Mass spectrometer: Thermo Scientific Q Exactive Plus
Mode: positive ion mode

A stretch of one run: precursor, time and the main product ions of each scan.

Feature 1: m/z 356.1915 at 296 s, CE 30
mzs = [70.066, 84.081, 86.096, 87.044, 91.057, 103.039, 112.090, 133.965, 143.902, 238.126, 252.985, 265.129, 311.133, 356.191]
intensities = [44, 56, 17, 23, 54, 41, 16, 16, 17, 15, 18, 23, 32, 100]

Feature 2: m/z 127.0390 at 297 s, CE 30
mzs = [51.006, 52.236, 55.544, 68.434, 97.425, 97.661, 120.708]
intensities = [23, 20, 24, 100, 57, 25, 29]

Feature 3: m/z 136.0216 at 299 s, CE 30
mzs = [58.208, 68.827, 97.426, 104.309, 136.021]
intensities = [22, 100, 49, 25, 38]

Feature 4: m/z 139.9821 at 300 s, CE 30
mzs = [68.170, 75.754, 78.634, 80.374, 80.945, 97.422, 97.428, 98.600, 116.966, 139.982]
intensities = [100, 15, 13, 15, 19, 35, 31, 16, 57, 41]

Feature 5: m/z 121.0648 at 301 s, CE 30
mzs = [68.142, 70.016, 97.424, 97.430]
intensities = [61, 82, 100, 70]

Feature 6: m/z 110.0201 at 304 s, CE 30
mzs = [52.384, 56.394, 57.831, 58.758, 67.670, 68.801, 70.057, 93.493, 99.347]
intensities = [69, 100, 81, 73, 79, 81, 79, 88, 92]

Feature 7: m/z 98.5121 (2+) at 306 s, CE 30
mzs = [55.055, 57.935, 70.000, 70.066, 71.050, 72.938, 79.054, 81.070, 87.004, 97.010, 98.512, 113.964, 116.995, 131.975]
intensities = [17, 15, 8, 17, 12, 10, 29, 100, 38, 8, 8, 21, 12, 10]

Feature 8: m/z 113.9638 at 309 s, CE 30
mzs = [52.318, 53.603, 68.611, 92.399, 94.573, 94.876, 97.426]
intensities = [22, 20, 100, 23, 22, 24, 52]

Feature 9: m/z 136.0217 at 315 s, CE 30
mzs = [52.323, 64.181, 68.762, 88.631, 97.423, 99.852, 122.860, 136.022]
intensities = [26, 25, 100, 27, 58, 26, 32, 68]

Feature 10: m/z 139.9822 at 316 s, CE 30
mzs = [94.148, 116.966, 117.681, 135.145, 139.982]
intensities = [19, 100, 19, 19, 56]

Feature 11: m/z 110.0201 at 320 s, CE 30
mzs = [58.872, 63.513, 70.317, 72.890, 74.881, 94.550, 97.426]
intensities = [63, 68, 100, 57, 74, 70, 98]

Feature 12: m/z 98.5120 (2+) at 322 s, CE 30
mzs = [55.055, 56.050, 57.935, 68.146, 70.066, 71.050, 72.938, 79.054, 81.070, 87.004, 97.009, 98.512, 113.964, 131.974]
intensities = [18, 11, 10, 30, 15, 10, 14, 26, 100, 33, 7, 8, 17, 13]

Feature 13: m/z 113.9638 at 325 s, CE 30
mzs = [62.657]
intensities = [100]

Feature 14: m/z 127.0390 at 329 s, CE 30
mzs = [95.721]
intensities = [100]

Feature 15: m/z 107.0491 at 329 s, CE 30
mzs = [61.842, 68.267, 68.271, 76.022, 97.424]
intensities = [24, 57, 100, 24, 75]

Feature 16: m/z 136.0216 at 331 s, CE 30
mzs = [60.409, 95.006, 136.022]
intensities = [52, 49, 100]

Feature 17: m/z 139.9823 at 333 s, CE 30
mzs = [60.337, 68.366, 76.612, 95.341, 97.425, 111.683, 114.109, 116.966, 139.983]
intensities = [30, 100, 27, 28, 68, 26, 25, 87, 85]

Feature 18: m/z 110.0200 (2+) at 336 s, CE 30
mzs = [52.842, 59.305, 68.127, 68.314, 83.440, 85.595, 97.421, 97.427, 111.758, 117.799, 189.466, 210.213]
intensities = [17, 14, 100, 16, 12, 12, 17, 37, 13, 17, 20, 17]

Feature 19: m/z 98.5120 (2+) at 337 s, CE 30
mzs = [55.055, 56.050, 57.936, 68.549, 70.066, 71.050, 72.937, 79.055, 81.070, 87.004, 90.948, 98.512, 113.964, 131.974]
intensities = [16, 7, 12, 24, 14, 9, 8, 26, 100, 34, 7, 8, 18, 13]

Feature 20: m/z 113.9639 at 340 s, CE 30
mzs = [64.221, 68.029, 70.456, 70.881, 72.974, 80.270]
intensities = [68, 61, 100, 66, 67, 71]

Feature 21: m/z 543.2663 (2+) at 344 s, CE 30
mzs = [110.071, 195.088, 279.134, 280.138, 336.205, 439.158, 708.327, 807.401, 808.403]
intensities = [34, 6, 100, 13, 7, 7, 8, 39, 16]

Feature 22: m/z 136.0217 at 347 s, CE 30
mzs = [62.391, 64.072, 68.844, 74.468, 97.425, 136.022]
intensities = [28, 26, 100, 30, 60, 87]

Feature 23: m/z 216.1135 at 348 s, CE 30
mzs = [81.008, 86.096, 124.076, 146.118, 170.081, 216.113]
intensities = [1, 2, 2, 2, 3, 100]

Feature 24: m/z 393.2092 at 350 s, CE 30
mzs = [70.065, 71.086, 79.002, 86.097, 120.081, 149.023, 150.027, 151.028, 276.108, 393.209]
intensities = [2, 1, 1, 2, 1, 3, 3, 1, 1, 100]

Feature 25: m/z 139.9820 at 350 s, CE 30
mzs = [53.061, 69.947, 89.057, 116.966, 139.982]
intensities = [44, 41, 37, 94, 100]

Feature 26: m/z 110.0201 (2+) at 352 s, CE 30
mzs = [54.166, 58.792, 69.336, 79.677, 92.126, 97.424, 104.466, 160.677, 173.479]
intensities = [39, 40, 100, 43, 43, 87, 38, 42, 43]

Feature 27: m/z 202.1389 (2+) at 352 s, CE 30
mzs = [68.401, 84.081, 97.426, 110.060, 123.091, 124.076, 125.084, 126.091, 139.597, 140.099, 180.102, 195.113, 261.159, 279.195]
intensities = [14, 9, 9, 14, 7, 7, 41, 32, 100, 17, 9, 25, 8, 8]

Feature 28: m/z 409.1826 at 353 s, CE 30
mzs = [72.081, 84.081, 86.097, 87.044, 116.070, 120.081, 136.076, 248.025, 291.201, 332.281, 409.183]
intensities = [6, 8, 8, 18, 8, 7, 13, 6, 5, 6, 100]

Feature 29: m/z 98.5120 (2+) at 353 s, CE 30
mzs = [55.055, 57.936, 68.082, 70.066, 72.938, 79.055, 81.070, 87.004, 88.004, 96.009, 97.010, 98.512, 113.964, 131.974]
intensities = [19, 11, 42, 12, 13, 21, 100, 22, 10, 8, 11, 10, 21, 12]

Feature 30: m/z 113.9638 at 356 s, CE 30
mzs = [71.903, 83.736]
intensities = [85, 100]

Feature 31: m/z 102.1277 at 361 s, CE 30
mzs = [56.323, 60.483, 64.766, 72.790]
intensities = [76, 75, 100, 78]

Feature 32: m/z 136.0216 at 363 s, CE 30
mzs = [51.650, 52.240, 70.124, 82.278, 91.530, 136.021]
intensities = [29, 30, 30, 29, 27, 100]

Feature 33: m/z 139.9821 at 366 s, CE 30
mzs = [52.097, 70.587, 90.462, 94.060, 116.966, 139.982]
intensities = [23, 29, 23, 23, 100, 49]

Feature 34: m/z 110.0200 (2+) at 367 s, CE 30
mzs = [65.803, 67.972, 86.937, 97.422, 97.428, 120.847, 203.670]
intensities = [16, 100, 13, 32, 28, 13, 16]

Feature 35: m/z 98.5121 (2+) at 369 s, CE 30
mzs = [55.055, 57.034, 57.935, 68.081, 68.085, 70.066, 71.050, 72.938, 79.054, 81.070, 87.004, 88.004, 113.964, 131.974]
intensities = [8, 9, 8, 27, 8, 10, 10, 9, 18, 100, 32, 11, 20, 14]

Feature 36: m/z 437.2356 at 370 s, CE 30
mzs = [63.073, 70.065, 84.081, 120.080, 437.236]
intensities = [1, 2, 1, 1, 100]

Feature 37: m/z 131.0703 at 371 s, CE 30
mzs = [52.223, 53.091, 58.832, 62.887, 70.584]
intensities = [73, 71, 70, 73, 100]

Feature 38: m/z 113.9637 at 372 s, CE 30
mzs = [55.281, 56.576, 69.338, 70.374, 75.886, 81.677, 83.126, 97.424]
intensities = [39, 45, 100, 40, 31, 35, 33, 68]

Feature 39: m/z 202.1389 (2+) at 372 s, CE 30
mzs = [69.471, 86.097, 110.060, 123.091, 124.076, 125.083, 126.091, 139.597, 140.099, 180.102, 184.076, 195.113, 196.120, 261.159]
intensities = [7, 10, 8, 8, 12, 55, 28, 100, 21, 7, 7, 20, 7, 10]

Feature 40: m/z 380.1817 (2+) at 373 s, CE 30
mzs = [68.031, 72.081, 86.097, 88.040, 97.428, 118.086, 120.081, 175.087, 190.086, 217.097, 235.108, 263.102, 281.112, 716.895]
intensities = [24, 15, 7, 6, 8, 7, 54, 16, 9, 8, 100, 45, 8, 6]

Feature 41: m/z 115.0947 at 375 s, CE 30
mzs = [50.875, 55.991, 55.995, 59.366, 61.381, 62.577, 68.155, 68.159, 78.153, 84.889, 97.424]
intensities = [22, 22, 22, 22, 21, 20, 55, 100, 20, 23, 73]

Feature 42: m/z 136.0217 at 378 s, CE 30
mzs = [62.839, 63.130, 63.945, 79.534, 90.564, 91.185, 96.039, 110.715, 112.445, 117.562, 136.021]
intensities = [40, 37, 40, 42, 34, 36, 36, 39, 37, 33, 100]

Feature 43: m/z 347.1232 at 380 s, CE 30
mzs = [138.055, 164.070, 166.050, 182.081, 226.086, 241.097, 268.096, 269.092, 283.107, 287.102, 289.126, 301.118, 319.128, 347.126]
intensities = [7, 4, 6, 4, 8, 10, 5, 6, 3, 8, 7, 10, 4, 100]

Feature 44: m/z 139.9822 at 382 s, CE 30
mzs = [67.977, 80.880, 116.966, 139.982]
intensities = [100, 16, 50, 29]

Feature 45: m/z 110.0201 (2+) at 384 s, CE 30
mzs = [51.586, 52.143, 61.386, 68.597, 68.601, 72.855, 95.610, 97.426, 181.284]
intensities = [34, 36, 38, 56, 100, 39, 42, 98, 37]

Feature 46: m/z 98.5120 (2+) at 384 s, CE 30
mzs = [55.055, 57.935, 68.285, 70.065, 71.050, 72.938, 79.055, 81.070, 87.004, 88.004, 97.009, 98.512, 113.964, 131.974]
intensities = [10, 14, 34, 8, 11, 12, 21, 100, 32, 8, 10, 9, 16, 10]

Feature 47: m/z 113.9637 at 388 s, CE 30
mzs = [54.325, 58.173, 67.258, 67.795, 69.002, 69.471, 69.474, 87.500, 97.423]
intensities = [72, 52, 47, 56, 56, 78, 100, 57, 99]

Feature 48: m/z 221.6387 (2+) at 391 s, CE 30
mzs = [58.066, 70.587, 72.081, 107.049, 108.053, 111.080, 119.049, 121.065, 178.122, 206.118, 277.190, 294.218]
intensities = [10, 5, 19, 100, 4, 6, 7, 6, 9, 36, 11, 10]

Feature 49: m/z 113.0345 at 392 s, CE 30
mzs = [57.245, 57.937, 89.729, 92.370, 97.713, 100.263, 109.902]
intensities = [100, 84, 87, 96, 86, 87, 95]

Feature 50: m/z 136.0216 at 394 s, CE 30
mzs = [52.726, 68.267, 123.895, 130.642, 136.021]
intensities = [37, 33, 38, 35, 100]

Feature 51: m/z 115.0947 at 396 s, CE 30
mzs = [54.963, 58.403, 70.996, 76.222, 80.325, 84.691, 97.425, 98.295, 113.367]
intensities = [64, 63, 68, 62, 67, 73, 100, 64, 82]

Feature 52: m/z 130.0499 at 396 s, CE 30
mzs = [53.067, 61.857, 70.393, 74.956, 97.426]
intensities = [22, 22, 20, 18, 100]

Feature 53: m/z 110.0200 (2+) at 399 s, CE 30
mzs = [69.976, 70.542, 83.072, 83.319, 86.400, 97.426, 129.774]
intensities = [100, 52, 57, 55, 56, 90, 55]

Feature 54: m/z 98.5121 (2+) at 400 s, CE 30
mzs = [55.055, 57.935, 70.008, 70.066, 71.050, 72.938, 79.054, 81.070, 81.512, 87.004, 96.010, 98.512, 113.964, 131.974]
intensities = [15, 10, 11, 10, 8, 13, 32, 100, 6, 32, 8, 7, 21, 12]

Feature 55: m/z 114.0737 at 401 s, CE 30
mzs = [70.166, 92.427, 110.833]
intensities = [100, 66, 56]

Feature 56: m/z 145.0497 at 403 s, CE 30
mzs = [71.050, 86.097, 99.044, 121.966]
intensities = [62, 33, 100, 61]

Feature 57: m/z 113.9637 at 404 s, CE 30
mzs = [69.546, 87.660, 89.594, 109.008]
intensities = [100, 38, 39, 34]

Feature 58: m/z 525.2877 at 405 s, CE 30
mzs = [67.897, 67.901, 70.066, 86.097, 126.055, 412.182, 525.288]
intensities = [1, 2, 1, 1, 1, 1, 100]

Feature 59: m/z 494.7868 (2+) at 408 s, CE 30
mzs = [70.066, 84.081, 86.097, 97.426, 129.102, 132.898, 173.128, 201.124, 203.140, 285.846, 589.423, 786.426, 788.447, 924.532]
intensities = [17, 24, 88, 10, 34, 10, 100, 35, 14, 12, 10, 12, 20, 10]

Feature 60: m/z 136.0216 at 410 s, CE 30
mzs = [54.741, 56.342, 57.566, 76.211, 83.815, 95.261, 117.261, 136.022]
intensities = [38, 36, 31, 36, 35, 34, 36, 100]
